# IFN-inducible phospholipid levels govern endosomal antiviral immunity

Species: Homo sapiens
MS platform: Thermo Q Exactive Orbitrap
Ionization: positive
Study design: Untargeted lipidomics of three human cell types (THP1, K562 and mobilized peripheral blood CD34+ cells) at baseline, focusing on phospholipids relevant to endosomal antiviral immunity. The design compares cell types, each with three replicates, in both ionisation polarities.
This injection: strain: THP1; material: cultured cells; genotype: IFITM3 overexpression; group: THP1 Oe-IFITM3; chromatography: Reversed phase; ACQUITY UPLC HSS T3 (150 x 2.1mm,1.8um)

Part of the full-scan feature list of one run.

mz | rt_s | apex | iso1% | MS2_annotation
608.0885 | 49 | 3.1e6 | 20 |
405.0091 | 49 | 2.6e6 | 10 | Uridine 5'-diphosphate, C9H14N2O12P2 [M+H]+
306.0753 | 49 | 2.1e6 | - |
560.0787 | 49 | 1.4e6 | 19 | C15H24N5O14P2+
584.0885 | 49 | 1.1e6 | 18 |
204.0866 | 49 | 9.1e5 | 9 | C8H14NO5+
615.1534 | 49 | 5.8e5 | 24 |
277.1029 | 49 | 5.5e5 | 11 | .gamma.-Glutamyl-L-glutamic Acid, C10H16N2O7 [M+H]+
422.0357 | 49 | 5.0e5 | 11 |
669.0785 | 49 | 4.8e5 | 27 |
307.0834 | 50 | 8.4e5 | 27 |
614.1618 | 50 | 8.3e5 | - |
212.0429 | 51 | 1.2e6 | 5 | Phosphocreatine, C4H10N3O5P [M+H]+
484.1163 | 51 | 9.6e5 | 17 |
613.1587 | 52 | 3.3e6 | - |
489.1142 | 52 | 9.0e5 | 14 | Citicoline, C14H26N4O11P2 [M+H]+
345.0866 | 53 | 7.4e7 | 22 |
427.0948 | 53 | 3.6e6 | 14 |
325.0429 | 53 | 1.8e6 | 11 |
324.0588 | 53 | 1.7e6 | 10 |
131.7296 | 53 | 6.1e5 | - |
261.0368 | 53 | 5.9e5 | - |
290.0979 | 53 | 5.4e5 | 13 |
335.0736 | 53 | 5.4e5 | 10 |
308.0906 | 54 | 7.8e7 | 11 |
428.0363 | 54 | 3.1e6 | 11 | C10H16N5O10P2+
364.0648 | 54 | 1.7e6 | 11 |
179.0483 | 54 | 1.4e6 | 8 |
247.0575 | 54 | 1.1e6 | 7 |
276.1188 | 54 | 1.0e6 | 13 | C10H18N3O6+
364.1166 | 54 | 9.6e5 | 14 |
233.0589 | 54 | 8.5e5 | 7 | C8H13N2O4S+
361.0814 | 54 | 8.2e5 | - |
408.0897 | 54 | 6.1e5 | 10 |
362.1189 | 54 | 5.0e5 | 15 |
148.0603 | 55 | 5.9e7 | 0 |
348.0699 | 55 | 5.3e7 | 11 |
149.0637 | 55 | 3.6e6 | 12 |
134.0447 | 55 | 2.0e6 | 5 |
139.0501 | 55 | 1.6e6 | 7 |
136.0615 | 55 | 1.2e6 | 7 |
206.1022 | 55 | 7.4e5 | 8 | C8H16NO5+
127.1230 | 55 | 7.3e5 | - |
252.1076 | 55 | 6.3e5 | - |
171.0762 | 55 | 6.1e5 | - |
170.1539 | 55 | 5.9e5 | - |
456.1253 | 55 | 5.5e5 | 23 |
220.1178 | 55 | 3.0e6 | 11 | pantothenic acid, C9H17NO5 [M+H]+
242.6418 | 55 | 1.4e6 | 27 |
332.1464 | 55 | 7.4e5 | - |
484.2762 | 55 | 4.9e5 | 30 |
184.0732 | 57 | 2.0e8 | 5 | C5H15NO4P+
258.1098 | 57 | 1.3e8 | 9 | C8H21NO6P+
130.0499 | 57 | 1.4e7 | 6 |
242.1149 | 57 | 4.6e6 | - |
715.0631 | 57 | 2.1e6 | - |
338.0498 | 57 | 1.8e6 | - |
216.0630 | 57 | 1.4e6 | - |
159.0416 | 57 | 1.3e6 | - |
448.0502 | 57 | 6.4e5 | - |
391.0526 | 57 | 5.9e5 | - |
499.0564 | 57 | 4.8e5 | - |
147.0763 | 57 | 1.5e7 | 6 |
162.1124 | 57 | 9.9e6 | - | C7H16NO3+
204.1230 | 57 | 7.7e6 | - |
330.0727 | 57 | 4.0e6 | - |
370.0520 | 57 | 9.9e5 | - |
132.0768 | 58 | 4.6e7 | - | C4H10N3O2+
142.9481 | 58 | 7.2e6 | - |
206.0552 | 58 | 4.2e6 | - |
218.1386 | 58 | 3.9e6 | - |
262.9068 | 58 | 1.7e6 | - |
192.0242 | 58 | 1.6e6 | - |
169.0583 | 58 | 1.4e6 | - |
146.1175 | 58 | 1.1e6 | - |
164.9300 | 58 | 2.7e7 | - |
191.0402 | 58 | 4.5e6 | - |
222.9065 | 58 | 4.0e6 | - |
203.0526 | 58 | 2.1e6 | - |
302.8291 | 58 | 2.1e6 | - |
154.0587 | 58 | 1.5e6 | - |
169.9858 | 58 | 9.9e5 | - |
177.0246 | 58 | 7.3e5 | - |
183.9747 | 58 | 5.5e5 | - |
220.9095 | 60 | 6.2e6 | - |
384.9156 | 60 | 6.1e6 | - |
280.0920 | 60 | 5.0e6 | - |
386.9126 | 60 | 4.0e6 | - |
442.8743 | 60 | 3.8e6 | - |
444.8712 | 60 | 3.5e6 | - |
176.0406 | 60 | 3.3e6 | - |
524.8776 | 60 | 2.8e6 | - |
526.8747 | 60 | 2.8e6 | - |
302.9126 | 60 | 2.7e6 | - |
608.8783 | 60 | 2.2e6 | - |
186.9119 | 60 | 2.0e6 | - |
304.9096 | 60 | 1.8e6 | - |
360.8711 | 60 | 1.8e6 | - |
362.8681 | 60 | 1.8e6 | - |
162.9508 | 60 | 1.7e6 | - |
340.0468 | 60 | 1.5e6 | - |
502.8297 | 60 | 1.5e6 | - |
230.9383 | 60 | 1.1e6 | - |
236.8834 | 60 | 8.7e5 | - |
246.8676 | 60 | 8.7e5 | - |
304.8918 | 60 | 7.1e5 | - |
136.0482 | 60 | 7.1e5 | - |
402.8867 | 60 | 6.9e5 | - |
388.9092 | 60 | 6.3e5 | - |
244.9539 | 60 | 4.3e7 | 4 |
408.9600 | 60 | 1.8e7 | 9 |
466.9189 | 60 | 8.2e6 | 10 |
326.9570 | 60 | 6.2e6 | - |
260.9279 | 60 | 5.7e6 | - |
548.9219 | 60 | 5.7e6 | - |
630.9246 | 60 | 4.6e6 | - |
712.9273 | 60 | 3.5e6 | - |
550.9192 | 60 | 3.5e6 | - |
632.9229 | 60 | 2.8e6 | - |
326.8736 | 60 | 2.4e6 | - |
714.9256 | 60 | 2.3e6 | 16 |
606.8806 | 60 | 2.2e6 | - |
262.9251 | 60 | 2.2e6 | - |
690.8805 | 60 | 2.1e6 | - |
328.9538 | 60 | 2.0e6 | - |
688.8833 | 60 | 1.9e6 | - |
796.9288 | 60 | 1.8e6 | - |
160.0345 | 60 | 1.6e6 | - |
482.8927 | 60 | 1.5e6 | - |
394.9444 | 60 | 1.1e6 | - |
484.8898 | 60 | 1.1e6 | - |
400.8896 | 60 | 1.1e6 | - |
468.8981 | 60 | 1.0e6 | - |
470.9132 | 60 | 8.0e5 | - |
328.8706 | 60 | 7.7e5 | - |
550.9005 | 60 | 7.3e5 | - |
299.0091 | 60 | 7.0e5 | - |
648.8975 | 60 | 6.6e5 | - |
478.9439 | 60 | 5.0e5 | - |
490.9631 | 61 | 2.0e7 | 11 |
572.9662 | 61 | 1.5e7 | 15 |
794.9300 | 61 | 2.6e6 | - |
876.9329 | 61 | 2.1e6 | - |
476.9476 | 61 | 1.6e6 | - |
878.9312 | 61 | 1.3e6 | - |
958.9357 | 61 | 1.3e6 | - |
558.9505 | 61 | 1.2e6 | - |
342.9309 | 61 | 1.1e6 | - |
810.9049 | 61 | 9.1e5 | - |
728.9014 | 61 | 8.9e5 | - |
960.9356 | 61 | 8.3e5 | - |
1040.9390 | 61 | 8.0e5 | - |
892.9062 | 61 | 7.3e5 | - |
1042.9382 | 61 | 5.3e5 | - |
344.9281 | 61 | 5.0e5 | - |
654.9690 | 61 | 1.2e7 | 19 |
736.9717 | 61 | 1.0e7 | 20 |
818.9745 | 61 | 8.6e6 | 22 |
900.9774 | 61 | 5.6e6 | 23 |
506.9372 | 61 | 4.2e6 | 12 |
424.9338 | 61 | 3.8e6 | 7 |
588.9401 | 61 | 3.5e6 | 11 |
670.9430 | 61 | 3.2e6 | 16 |
982.9808 | 61 | 2.9e6 | 32 |
752.9457 | 61 | 2.9e6 | 21 |
834.9484 | 61 | 2.6e6 | 23 |
1064.9841 | 61 | 1.8e6 | 34 |
916.9511 | 61 | 1.6e6 | 31 |
296.0658 | 61 | 1.5e6 | - |
707.9925 | 61 | 1.2e6 | 36 |
998.9547 | 61 | 1.1e6 | - |
640.9534 | 61 | 1.1e6 | - |
1146.9874 | 61 | 1.0e6 | 36 |
722.9566 | 61 | 9.9e5 | 43 |
804.9592 | 61 | 9.9e5 | 44 |
225.0345 | 61 | 9.7e5 | - |
756.9810 | 61 | 9.5e5 | - |
625.9893 | 61 | 8.9e5 | - |
789.9950 | 61 | 8.6e5 | - |
830.9983 | 61 | 8.0e5 | - |
674.9772 | 61 | 7.3e5 | - |
570.0501 | 61 | 7.0e5 | - |
488.0465 | 61 | 6.9e5 | - |
886.9618 | 61 | 6.7e5 | 73 |
584.9475 | 61 | 6.2e5 | - |
625.9484 | 61 | 6.0e5 | - |
522.9111 | 61 | 5.8e5 | - |
504.0536 | 61 | 5.7e5 | - |
586.0555 | 61 | 5.6e5 | - |
276.9015 | 61 | 5.5e5 | - |
1228.9911 | 61 | 5.3e5 | - |
968.9635 | 61 | 5.2e5 | - |
954.0003 | 61 | 5.1e5 | - |
666.9498 | 61 | 5.1e5 | - |
187.0021 | 61 | 5.0e5 | - |
543.9450 | 61 | 4.9e5 | - |
268.9981 | 62 | 2.4e8 | 7 |
433.0043 | 62 | 1.2e8 | 11 |
515.0075 | 62 | 1.0e8 | 13 |
597.0102 | 62 | 6.0e7 | 16 |
351.0012 | 62 | 5.7e7 | 9 |
679.0131 | 62 | 4.4e7 | 17 |
761.0159 | 62 | 3.0e7 | 21 |
843.0188 | 62 | 2.2e7 | 20 |
925.0220 | 62 | 1.3e7 | 21 |
1007.0251 | 62 | 9.0e6 | 25 |
254.9826 | 62 | 8.9e6 | 6 |
500.9917 | 62 | 7.3e6 | 13 |
418.9886 | 62 | 6.6e6 | 11 |
582.9948 | 62 | 5.1e6 | 15 |
1171.0318 | 62 | 2.1e6 | 29 |
911.0062 | 62 | 1.9e6 | - |
769.0024 | 62 | 1.3e6 | - |
802.0175 | 62 | 1.3e6 | - |
892.0070 | 62 | 1.1e6 | - |
172.9797 | 62 | 1.1e6 | - |
687.0003 | 62 | 9.5e5 | - |
797.9820 | 62 | 9.5e5 | 35 |
933.0071 | 62 | 9.1e5 | - |
838.9839 | 62 | 9.0e5 | 56 |
638.0113 | 62 | 8.6e5 | - |
715.9792 | 62 | 8.2e5 | - |
231.6094 | 62 | 8.0e5 | - |
1080.9570 | 62 | 7.7e5 | - |
188.9994 | 62 | 6.8e5 | - |
735.9877 | 62 | 6.5e5 | - |
871.9981 | 62 | 6.4e5 | - |
761.5176 | 62 | 6.3e5 | - |
846.9712 | 62 | 6.2e5 | - |
768.9215 | 62 | 6.1e5 | - |
961.9880 | 62 | 6.0e5 | - |
913.0014 | 62 | 6.0e5 | - |
802.5194 | 62 | 5.8e5 | - |
879.9850 | 62 | 5.8e5 | - |
170.0326 | 62 | 5.6e5 | - |
843.5207 | 62 | 5.6e5 | - |
601.0555 | 62 | 5.4e5 | - |
850.9257 | 62 | 5.1e5 | - |
679.5151 | 62 | 5.1e5 | - |
192.0145 | 62 | 5.0e5 | - |
920.9872 | 62 | 5.0e5 | - |
1000.9545 | 62 | 4.9e5 | - |
720.5159 | 62 | 4.9e5 | - |
522.9529 | 62 | 4.9e5 | - |
1335.0382 | 62 | 4.9e5 | - |
633.9768 | 62 | 4.9e5 | - |
592.9347 | 62 | 4.8e5 | - |
127.6923 | 62 | 4.8e5 | - |
776.9897 | 63 | 8.7e6 | 20 |
858.9927 | 63 | 6.8e6 | 22 |
940.9958 | 63 | 4.5e6 | 24 |
664.9975 | 63 | 4.4e6 | 17 |
1089.0285 | 63 | 3.6e6 | 30 |
747.0004 | 63 | 3.5e6 | 19 |
1022.9990 | 63 | 2.8e6 | 28 |
1105.0022 | 63 | 1.9e6 | 29 |
555.9673 | 63 | 1.5e6 | - |
993.0091 | 63 | 1.5e6 | 29 |
720.0146 | 63 | 1.3e6 | - |
810.0045 | 63 | 1.2e6 | 55 |
851.0051 | 63 | 1.0e6 | 81 |
604.9557 | 63 | 1.0e6 | - |
1253.0352 | 63 | 1.0e6 | 36 |
1187.0058 | 63 | 9.6e5 | - |
728.0012 | 63 | 9.1e5 | 57 |
645.9570 | 63 | 8.3e5 | - |
638.0524 | 63 | 7.7e5 | - |
884.0202 | 63 | 7.6e5 | 74 |
637.9707 | 63 | 7.5e5 | - |
1075.0127 | 63 | 7.3e5 | - |
340.0718 | 63 | 7.1e5 | - |
645.9984 | 63 | 6.8e5 | - |
563.9541 | 63 | 6.8e5 | 51 |
966.0232 | 63 | 6.2e5 | - |
1269.0106 | 63 | 5.3e5 | - |
719.9732 | 63 | 5.2e5 | - |
1157.0169 | 63 | 5.0e5 | - |
1120.9772 | 63 | 4.8e5 | - |
473.9647 | 63 | 4.8e5 | - |
448.9781 | 64 | 2.9e7 | 12 |
530.9813 | 64 | 2.6e7 | 14 |
612.9841 | 64 | 1.6e7 | 14 |
694.9869 | 64 | 1.2e7 | 18 |
546.9552 | 64 | 4.0e6 | 13 |
628.9580 | 64 | 3.0e6 | - |
829.0032 | 64 | 2.8e6 | 21 |
516.9658 | 64 | 2.1e6 | - |
336.9855 | 64 | 2.0e6 | - |
710.9608 | 64 | 1.9e6 | 17 |
434.9625 | 64 | 1.8e6 | - |
792.9637 | 64 | 1.7e6 | - |
268.9860 | 64 | 1.6e6 | - |
874.9664 | 64 | 1.5e6 | 29 |
598.9686 | 64 | 1.4e6 | - |
269.0132 | 64 | 1.4e6 | - |
474.0464 | 64 | 1.2e6 | - |
956.9691 | 64 | 1.2e6 | - |
842.9369 | 64 | 1.2e6 | - |
762.9737 | 64 | 1.1e6 | 25 |
556.0495 | 64 | 8.2e5 | - |
268.9787 | 64 | 7.5e5 | - |
1038.9720 | 64 | 7.0e5 | - |
433.0350 | 64 | 6.9e5 | - |
432.9795 | 64 | 6.5e5 | - |
686.9574 | 64 | 6.0e5 | - |
228.0218 | 64 | 6.0e5 | - |
562.9291 | 64 | 5.9e5 | - |
727.9611 | 64 | 5.6e5 | - |
1008.9852 | 64 | 5.4e5 | - |
974.0109 | 64 | 5.3e5 | - |
720.0546 | 64 | 5.0e5 | - |
186.9952 | 64 | 6.9e7 | 4 |
284.9720 | 64 | 4.5e7 | 7 |
366.9752 | 64 | 1.8e7 | 10 |
202.9691 | 64 | 1.1e7 | 4 |
464.9522 | 64 | 4.4e6 | 12 |
300.9461 | 64 | 4.2e6 | 7 |
146.0188 | 64 | 3.2e6 | - |
382.9489 | 64 | 2.4e6 | - |
596.9283 | 64 | 2.0e6 | 13 |
574.9445 | 64 | 1.7e6 | - |
680.9716 | 64 | 1.2e6 | - |
844.9774 | 64 | 9.5e5 | - |
352.9596 | 64 | 7.1e5 | - |
926.9799 | 64 | 7.1e5 | - |
630.9589 | 64 | 5.4e5 | - |
776.9090 | 64 | 5.0e5 | - |
702.9742 | 64 | 4.9e5 | - |
350.9179 | 66 | 4.9e6 | 5 |
492.9420 | 66 | 2.4e6 | - |
270.9563 | 66 | 1.9e6 | - |
432.9212 | 66 | 1.8e6 | - |
310.0400 | 66 | 1.7e6 | - |
514.9244 | 66 | 1.5e6 | 12 |
218.9431 | 66 | 1.3e6 | - |
136.9401 | 66 | 1.2e6 | - |
392.0431 | 66 | 1.1e6 | - |
410.9391 | 66 | 9.6e5 | - |
508.9160 | 66 | 8.5e5 | - |
694.9047 | 66 | 7.3e5 | - |
590.9181 | 66 | 5.8e5 | - |
656.9443 | 66 | 5.1e5 | - |
268.9151 | 66 | 4.4e6 | - |
328.9359 | 66 | 2.1e6 | - |
620.9716 | 66 | 6.5e5 | - |
448.8951 | 66 | 4.8e5 | - |
246.9331 | 67 | 2.4e6 | - |
456.9653 | 67 | 1.1e6 | - |
538.9686 | 67 | 1.0e6 | - |
344.9100 | 67 | 8.0e5 | - |
180.9038 | 67 | 2.1e6 | - |
292.9593 | 67 | 2.1e6 | 5 |
284.8887 | 67 | 1.7e6 | - |
374.9625 | 67 | 1.1e6 | - |
228.0371 | 67 | 1.0e6 | - |
262.9069 | 67 | 9.5e5 | - |
308.9333 | 67 | 6.2e5 | - |
531.0018 | 67 | 5.1e5 | - |
226.9877 | 69 | 1.8e6 | 5 |
128.9536 | 69 | 1.1e6 | - |
176.0658 | 69 | 1.0e6 | - |
242.9617 | 69 | 5.2e5 | - |
144.9274 | 69 | 5.0e5 | - |
184.0736 | 69 | 2.3e6 | 5 | C5H15NO4P+
210.0504 | 71 | 7.1e5 | - |
140.1047 | 71 | 5.3e5 | - |
260.1859 | 72 | 7.6e5 | - |
210.1352 | 83 | 2.8e6 | 10 |
184.0818 | 98 | 4.9e5 | - |
183.0783 | 99 | 6.4e5 | - |
184.0820 | 116 | 5.9e5 | - |
199.9993 | 162 | 5.4e5 | - |
169.1701 | 162 | 4.9e5 | - |
169.1701 | 182 | 6.6e5 | - |
169.1701 | 204 | 8.0e5 | - |
343.2958 | 224 | 8.6e5 | 21 | C19H39N2O3+
383.2687 | 226 | 3.0e6 | 17 |
455.3878 | 226 | 1.1e6 | 27 |
441.3722 | 226 | 9.9e5 | 24 |
412.3204 | 226 | 9.4e5 | - |
426.3359 | 226 | 5.2e5 | - |
169.1701 | 228 | 9.8e5 | - |
169.1701 | 237 | 1.0e6 | - |
301.2851 | 244 | 3.4e6 | 18 |
169.1701 | 277 | 1.2e6 | - |
169.1700 | 288 | 1.2e6 | - |
304.2998 | 290 | 1.2e7 | 23 | C21H38N [M]+
169.1700 | 305 | 1.2e6 | - |
645.4109 | 315 | 9.4e5 | 41 |
248.2374 | 315 | 9.3e5 | 18 |
230.2480 | 315 | 1.0e6 | 16 |
169.1700 | 317 | 1.2e6 | - |
678.4788 | 317 | 4.8e5 | 38 |
329.3163 | 319 | 9.9e5 | 20 |
634.4526 | 321 | 5.6e5 | 35 | C33H64NO10+
169.1700 | 326 | 1.2e6 | - |
590.4265 | 326 | 6.0e5 | 33 |
546.4003 | 330 | 5.0e5 | 36 | C29H56NO8+
400.3423 | 353 | 8.1e5 | 25 | C23H46NO4+
169.1700 | 355 | 1.2e6 | - |
